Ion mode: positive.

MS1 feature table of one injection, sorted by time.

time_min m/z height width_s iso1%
0.06 142.969 2.0e1 4 -
0.06 187.949 4.1e0 4 -
0.06 129.959 3.0e0 5 -
0.07 303.874 1.3e1 3 -
0.07 137.057 3.0e0 4 -
0.07 137.973 3.0e0 6 -
0.08 149.964 1.5e1 3 -
0.08 102.019 1.2e1 5 -
0.08 110.986 4.1e0 4 -
0.10 139.026 1.8e1 3 -
0.10 242.897 2.0e0 4 -
0.11 119.051 5.1e0 5 -
0.14 179.070 6.1e0 4 -
0.15 153.955 9.1e0 6 -
0.15 107.080 3.0e0 5 -
0.16 130.008 5.1e0 4 -
0.17 114.966 9.1e0 6 -
0.17 110.012 3.0e0 3 -
0.19 112.955 8.9e0 8 -
0.19 102.013 1.5e1 4 -
0.19 408.784 5.1e0 6 -
0.20 186.964 4.2e1 4 -
0.22 101.043 1.0e1 6 -
0.25 186.956 4.3e1 4 -
0.25 146.936 8.1e0 3 -
0.25 182.968 1.6e1 5 -
0.25 154.961 1.1e1 5 -
0.25 102.018 9.4e0 6 -
0.25 105.978 3.0e0 5 -
0.26 111.030 3.1e1 5 -
0.27 128.038 5.3e0 4 -
0.28 128.959 2.5e1 5 -
0.28 101.052 8.1e0 5 -
0.28 124.960 2.0e0 3 -
0.30 101.039 4.7e0 5 -
0.30 100.516 4.1e0 3 -
0.30 195.896 4.1e0 3 -
0.32 258.892 1.4e1 3 -
0.32 482.795 3.0e0 3 -
0.34 124.954 3.0e0 4 -
0.34 100.510 2.0e0 4 -
0.35 154.968 8.9e0 4 -
0.36 128.029 7.1e0 3 -
0.36 151.965 4.7e0 3 -
0.36 249.045 5.1e0 5 -
0.36 199.985 3.0e0 4 -
0.38 112.951 7.1e0 5 -
0.38 111.968 6.1e0 5 -
0.39 153.953 7.1e0 5 -
0.39 355.887 5.1e0 5 -
0.39 110.009 3.0e0 4 -
0.40 232.978 2.0e0 6 -
0.41 131.978 5.1e0 5 -
0.41 185.944 2.0e0 5 -
0.44 105.963 5.1e0 4 -
0.46 113.967 3.1e1 5 -
0.46 145.937 2.1e1 5 -
0.46 140.993 6.2e0 7 -
0.46 107.954 9.1e0 4 -
0.47 101.042 9.3e0 10 -
0.48 101.106 3.0e0 5 -
0.48 111.984 3.0e0 3 -
0.52 142.955 1.7e1 8 -
0.52 282.896 2.0e0 5 -
0.53 118.951 1.2e1 4 -
0.54 147.060 5.1e0 8 -
0.55 186.962 4.5e1 5 -
0.56 130.005 5.4e0 5 -
0.57 301.136 3.0e0 5 -
0.58 107.072 5.6e0 6 -
0.58 147.071 3.0e0 5 -
0.59 114.966 5.1e0 3 -
0.59 176.981 3.0e0 5 -
0.59 256.850 3.0e0 4 -
0.59 312.865 3.0e0 4 -
0.60 157.032 5.7e0 7 -
0.61 165.061 6.1e0 3 -
0.61 106.993 2.0e0 4 -
0.62 236.924 7.1e0 5 -
0.63 139.962 1.8e1 6 -
0.68 146.165 4.7e1 5 -
0.70 231.925 7.7e1 4 -
0.70 100.026 4.4e1 4 -
0.70 450.879 1.7e1 3 -
0.71 112.971 6.0e1 4 -
0.71 123.043 4.0e1 3 -
0.71 270.937 3.4e1 5 -
0.71 481.849 2.6e1 3 -
0.71 530.855 2.6e1 3 -
0.71 482.849 1.6e1 3 -
0.71 560.791 9.1e0 3 -
0.72 183.965 5.6e1 3 -
0.72 105.002 4.6e1 3 -
0.73 117.952 2.9e1 3 -
0.74 265.927 4.4e1 3 -
0.77 848.633 7.1e1 2 -
0.78 1033.511 9.0e1 3 -
0.78 795.613 7.2e1 2 -
0.79 1004.526 8.0e1 3 -
0.89 219.032 8.8e1 3 -
0.90 159.052 5.5e1 4 -
0.92 129.054 5.6e1 3 -
0.92 161.094 5.4e1 6 -
0.95 708.220 8.8e1 4 -
0.96 1066.278 5.9e1 3 -
0.97 836.115 5.6e1 4 -
0.99 106.046 1.2e1 4 -
1.00 157.017 4.8e1 5 -
1.01 455.022 2.7e1 4 -
1.01 553.046 2.4e1 4 -
1.04 261.039 2.9e1 5 -
1.04 104.105 2.5e1 5 -
1.05 131.047 1.0e1 4 -
1.06 129.022 2.2e1 6 -
1.07 321.966 5.4e1 6 -
1.09 393.980 1.6e1 5 -
1.09 115.037 1.1e1 5 -
1.11 120.058 5.1e0 5 -
1.12 364.979 2.5e1 5 -
1.12 113.964 1.1e1 4 -
1.15 111.033 2.6e1 5 -
1.16 130.054 5.2e1 4 -
1.16 158.959 3.2e1 4 -
1.16 127.035 1.2e1 5 -
1.17 130.958 1.2e1 5 -
1.18 215.014 6.9e1 6 -
1.19 148.061 6.4e1 7 -
1.19 157.014 3.3e1 4 -
1.20 113.965 1.9e1 5 -
1.21 138.053 1.3e1 5 -
1.22 128.954 2.1e1 3 -
1.23 102.057 1.0e1 5 -
1.26 143.960 1.6e1 7 -
1.26 102.094 6.1e0 4 -
1.27 130.971 3.3e1 4 -
1.28 141.963 8.2e1 9 -
1.28 149.944 7.1e0 2 -
1.29 170.000 1.3e1 4 -
1.30 350.085 9.1e0 3 -
1.32 209.057 2.7e1 3 -
1.32 115.038 1.3e1 3 -
1.33 340.103 7.9e1 4 -
1.33 101.037 1.3e1 5 -
1.34 158.966 6.8e1 13 -
1.34 277.026 2.9e1 5 -
1.34 111.032 2.4e1 7 -
1.34 104.110 8.1e0 6 -
1.34 141.961 8.7e1 8 -
1.34 130.046 1.6e1 8 -
1.38 297.083 6.1e0 3 -
1.38 102.085 6.1e0 5 -
1.39 114.968 1.6e1 2 -
1.41 104.052 2.2e1 4 -
1.41 139.019 1.2e1 3 -
1.42 119.053 7.9e0 3 -
1.42 106.053 5.1e0 6 -
1.47 664.105 8.2e1 3 -
1.47 180.050 5.8e0 3 -
1.48 654.997 1.2e1 2 -
1.48 799.987 5.1e0 4 -
1.49 143.036 6.9e1 3 -
1.51 442.956 3.8e1 3 -
1.51 683.930 2.7e1 2 -
1.51 446.970 2.5e1 3 -
1.51 781.837 5.1e0 5 -
1.51 193.043 3.1e1 4 -
1.51 210.069 1.5e1 4 -
1.52 431.933 1.0e1 6 -
1.52 119.052 6.1e0 9 -
1.53 216.983 4.1e0 4 -
1.55 158.962 6.4e1 3 -
1.55 101.040 1.1e1 4 -
1.56 335.946 2.1e1 4 -
1.61 158.967 7.0e1 4 -
1.62 147.073 7.1e0 5 -
1.63 228.971 6.4e1 3 -
1.65 141.960 8.9e1 6 -
1.65 147.045 1.3e1 6 -
1.66 275.983 1.1e1 5 -
1.67 139.972 1.0e1 4 -
1.67 179.068 7.1e0 11 -
1.68 158.020 9.7e0 4 -
1.69 107.956 4.1e0 4 -
1.70 111.029 2.6e1 5 -
1.71 166.061 3.4e1 6 -
1.71 127.056 5.6e0 4 -
1.71 189.027 4.1e0 2 -
1.73 124.041 1.4e1 6 -
1.74 158.964 8.8e1 8 -
1.74 130.969 4.6e1 16 -
1.74 114.976 1.5e1 4 -
1.78 261.049 9.1e0 5 -
1.79 135.966 6.1e0 4 -
1.79 149.954 5.1e0 4 -
1.80 141.959 8.8e1 5 -
1.80 154.965 7.1e0 9 -
1.80 131.977 4.1e0 4 -
1.81 202.944 1.5e1 5 -
1.82 111.024 1.9e1 4 -
1.82 228.040 3.0e0 5 -
1.83 142.962 8.1e0 5 -
1.85 113.036 2.0e1 3 -
1.88 147.043 3.1e1 3 -
1.88 119.061 1.4e1 6 -
1.89 213.983 7.1e1 4 -
1.89 230.976 1.4e1 4 -
1.89 258.967 1.3e1 3 -
1.90 113.966 3.2e1 9 -
1.91 291.099 3.2e1 3 -
1.91 171.042 7.1e0 4 -
1.92 143.972 9.1e0 4 -
1.93 115.974 4.1e0 4 -
1.94 130.969 4.4e1 5 -
1.97 449.203 1.2e1 3 -
1.98 149.951 7.4e0 7 -
1.99 128.957 2.9e1 4 -
1.99 186.950 2.3e1 4 -
2.00 111.025 2.5e1 3 -
2.01 141.962 8.5e1 5 -
2.02 182.972 1.2e1 4 -
2.02 143.978 8.1e0 5 -
2.03 111.028 3.5e1 5 -
2.04 142.981 6.1e0 3 -
2.04 166.099 5.1e0 5 -
2.04 112.950 4.1e0 4 -
2.05 101.044 1.3e1 4 -
2.06 143.949 6.5e0 6 -
2.09 129.018 6.1e0 4 -
2.12 128.949 2.5e1 7 -
2.13 129.041 1.5e1 5 -
2.14 112.948 5.1e0 3 -
2.15 166.089 7.1e0 4 -
2.16 147.046 6.1e0 6 -
2.16 229.154 7.9e1 4 -
2.16 165.081 4.1e0 3 -
2.17 139.022 1.2e1 4 -
2.18 113.967 2.8e1 9 -
2.20 155.000 1.1e1 4 -
2.23 142.954 5.1e0 7 -
2.24 102.026 9.1e0 7 -
2.25 111.019 2.8e1 4 -
2.27 184.999 1.1e1 4 -
2.28 166.088 9.1e0 5 -
2.28 112.968 7.1e0 3 -
2.31 403.047 7.1e0 4 -
2.33 100.510 1.0e1 4 -
2.33 111.980 4.1e0 4 -
2.34 130.971 6.7e1 16 -
2.34 142.993 6.2e0 4 -
2.37 186.960 3.7e1 5 -
2.37 128.953 2.9e1 6 -
2.37 114.965 1.2e1 5 -
2.37 101.047 9.1e0 5 -
2.38 102.087 8.1e0 4 -
2.39 110.013 1.2e1 4 -
2.39 111.960 4.1e0 5 -
2.40 141.962 7.5e1 8 -
2.40 100.516 8.1e0 6 -
2.41 130.014 2.1e1 4 -
2.41 112.957 6.1e0 5 -
2.42 114.973 1.4e1 3 -
2.42 166.088 1.2e1 4 -
2.43 153.965 5.1e0 3 -
2.44 113.964 3.0e1 8 -
2.48 111.521 3.0e0 2 -
2.51 114.970 1.3e1 10 -
2.51 110.018 1.3e1 7 -
2.51 112.029 7.1e0 3 -
2.53 141.960 6.7e1 9 -
2.54 131.980 4.1e0 4 -
2.55 111.026 4.3e1 10 -
2.58 137.058 3.4e1 3 -
2.58 436.159 9.8e0 2 -
2.58 100.510 8.1e0 10 -
2.58 114.994 8.1e0 5 -
2.58 117.938 6.1e0 4 -
2.60 158.009 2.7e1 4 -
2.60 129.027 8.6e0 6 -
2.61 141.965 6.5e1 3 -
2.61 113.961 2.7e1 4 -
2.61 110.025 1.2e1 3 -
2.61 142.972 8.1e0 4 -
2.63 369.109 1.7e1 4 -
2.63 149.957 1.2e1 5 -
2.66 156.963 1.0e1 4 -
2.66 101.045 6.4e0 4 -
2.67 171.999 1.3e1 5 -
2.71 130.965 5.7e1 6 -
2.71 424.183 1.7e1 4 -
2.72 112.966 9.4e0 7 -
2.73 158.006 2.4e1 6 -
2.73 169.981 1.1e1 4 -
2.74 141.964 6.1e1 14 -
2.74 149.976 6.1e0 7 -
2.76 139.030 1.4e1 3 -
2.76 131.972 7.1e0 6 -
2.77 308.085 3.9e1 6 -
2.78 111.026 4.4e1 4 -
2.78 101.042 1.0e1 8 -
2.78 143.038 4.1e0 4 -
2.79 423.206 1.3e1 5 -
2.82 102.022 1.4e1 5 -
2.82 159.965 1.2e1 4 -
2.82 130.970 7.1e1 26 -
2.83 100.510 6.3e0 4 -
2.85 139.025 2.1e1 4 -
2.85 114.970 1.2e1 4 -
2.85 111.974 8.8e0 4 -
2.88 207.014 5.1e0 5 -
2.88 110.023 1.9e1 8 -
2.88 157.045 1.2e1 5 -
2.91 130.007 1.2e1 10 -
2.91 119.054 7.1e0 4 -
2.92 111.025 5.4e1 4 -
2.92 128.959 2.8e1 6 -
2.95 100.514 1.0e1 9 -
2.98 154.988 1.7e1 5 -
2.98 169.981 1.0e1 4 -
2.98 119.058 8.1e0 4 -
3.01 114.973 1.2e1 3 -
3.01 143.964 1.2e1 3 -
3.04 261.137 4.2e1 4 -
3.04 172.002 1.2e1 4 -
3.05 113.966 3.8e1 14 -
3.05 249.057 4.9e0 4 -
3.07 202.958 1.1e1 3 -
3.07 113.015 6.1e0 3 -
3.09 159.961 1.2e1 2 -
3.09 151.952 5.3e0 4 -
3.11 285.085 4.1e0 5 -
3.12 392.167 2.6e1 2 -
3.14 112.015 2.3e1 8 -
3.15 130.970 7.8e1 19 -
3.15 110.018 1.7e1 6 -
3.16 111.024 5.5e1 10 -
3.20 156.968 1.7e1 5 -
3.21 303.132 1.1e1 4 -
3.21 208.939 7.0e0 6 -
3.24 139.027 2.5e1 6 -
3.24 131.974 4.7e0 5 -
3.25 139.032 1.9e1 5 -
3.26 111.982 1.0e1 7 -
3.26 139.989 8.1e0 4 -
3.26 115.967 7.1e0 5 -
3.28 111.031 3.8e1 4 -
3.28 101.037 1.2e1 4 -
3.31 111.013 2.5e1 4 -
3.31 119.053 7.1e0 5 -
3.31 190.989 4.1e0 3 -
3.32 141.960 5.7e1 4 -
3.36 157.030 6.7e0 6 -
3.38 111.981 9.1e0 9 -
3.38 143.963 8.1e0 3 -
3.38 111.523 6.1e0 5 -
3.40 100.515 9.8e0 4 -
3.40 154.992 7.4e0 4 -
3.43 156.975 1.3e1 5 -
3.43 303.121 9.4e0 6 -
3.47 117.932 5.1e0 4 -
3.48 158.004 3.1e1 6 -
3.50 130.970 8.2e1 8 -
3.52 611.153 7.7e1 3 -
3.52 186.957 4.3e1 5 -
3.53 112.012 2.7e1 6 -
3.53 236.938 1.2e1 2 -
3.54 171.986 1.0e1 4 -
3.56 157.050 5.1e0 3 -
3.57 117.094 1.6e1 5 -
3.59 130.015 1.1e1 3 -
3.62 604.146 7.8e1 4 -
3.64 111.023 5.5e1 11 -
3.64 101.043 7.1e0 7 -
3.65 110.017 1.8e1 11 -
3.65 102.026 1.6e1 3 -
3.66 468.111 3.2e1 4 -
3.66 178.056 9.1e0 2 -
3.67 449.104 6.2e1 4 -
3.67 114.985 9.1e0 5 -
3.67 111.523 4.1e0 3 -
3.68 130.967 6.3e1 8 -
3.68 201.011 7.1e0 3 -
3.69 112.957 7.1e0 6 -
3.70 102.088 5.1e0 4 -
3.70 114.971 1.3e1 6 -
3.72 111.527 9.1e0 3 -
3.73 407.224 1.4e1 5 -
3.74 113.963 3.0e1 6 -
3.74 139.022 2.1e1 4 -
3.75 111.979 1.2e1 4 -
3.77 100.510 1.3e1 6 -
3.78 130.972 6.6e1 5 -
3.78 157.034 1.3e1 5 -
3.81 680.073 7.4e1 4 -
3.81 436.174 9.1e0 4 -
3.82 563.103 1.9e1 4 -
3.82 195.070 1.9e1 3 -
3.82 683.068 1.9e1 5 -
3.83 128.957 2.8e1 8 -
3.83 457.119 9.3e0 7 -
3.85 130.968 7.2e1 7 -
